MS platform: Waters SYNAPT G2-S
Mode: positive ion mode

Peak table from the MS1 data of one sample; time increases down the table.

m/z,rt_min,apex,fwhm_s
702.4160,24.01,1.3e3,58
483.1766,24.01,1.1e3,189
840.6469,24.01,6.6e2,61
808.7332,24.01,6.4e2,34
430.2414,24.01,6.3e2,80
655.3769,24.01,5.7e2,82
363.3083,24.01,5.0e2,37
839.6243,24.07,1.2e3,87
708.1275,24.07,1.2e3,169
607.3883,24.07,9.7e2,140
603.5287,24.07,7.8e2,99
600.4678,24.07,7.3e2,169
473.3177,24.07,7.2e2,61
591.3840,24.07,7.1e2,248
262.1774,24.07,5.9e2,36
402.4094,24.07,5.9e2,33
691.4940,24.07,5.3e2,33
820.7399,24.07,4.1e2,37
694.4579,24.07,3.9e2,34
465.3433,24.12,1.6e3,111
717.5144,24.12,8.3e2,182
811.6043,24.12,7.2e2,42
841.6357,24.12,6.5e2,37
335.1648,24.12,6.0e2,34
836.5915,24.12,5.3e2,29
679.4420,24.21,8.4e2,174
790.6010,24.21,8.2e2,34
476.3071,24.21,7.4e2,54
789.6123,24.21,7.3e2,16
605.4123,24.21,6.4e2,25
790.6432,24.21,5.8e2,41
368.8603,24.21,5.6e2,58
761.5652,24.27,8.9e2,41
509.3639,24.27,8.3e2,36
837.2223,24.27,7.7e2,29
468.3895,24.27,6.2e2,36
649.4799,24.27,5.8e2,42
787.6195,24.35,1.1e3,71
320.7185,24.35,8.5e2,34
775.6111,24.35,8.0e2,70
828.6558,24.35,7.3e2,49
280.1907,24.35,6.8e2,33
747.5339,24.35,6.5e2,51
407.3374,24.35,6.3e2,41
810.5822,24.35,4.6e2,33
355.2185,24.35,4.0e2,34
846.7054,24.41,1.2e3,61
539.1602,24.41,7.0e2,70
246.7845,24.41,6.2e2,45
760.5891,24.41,5.9e2,16
621.3606,24.41,5.4e2,41
641.5848,24.49,8.2e2,49
459.2753,24.49,7.7e2,54
735.5191,24.49,4.8e2,37
101.9503,24.55,5.1e2,16
785.5889,24.55,4.7e2,17
485.3565,24.61,5.6e2,54
356.6834,24.61,4.8e2,34
849.4450,24.69,6.9e2,37
211.1813,24.69,6.1e2,53
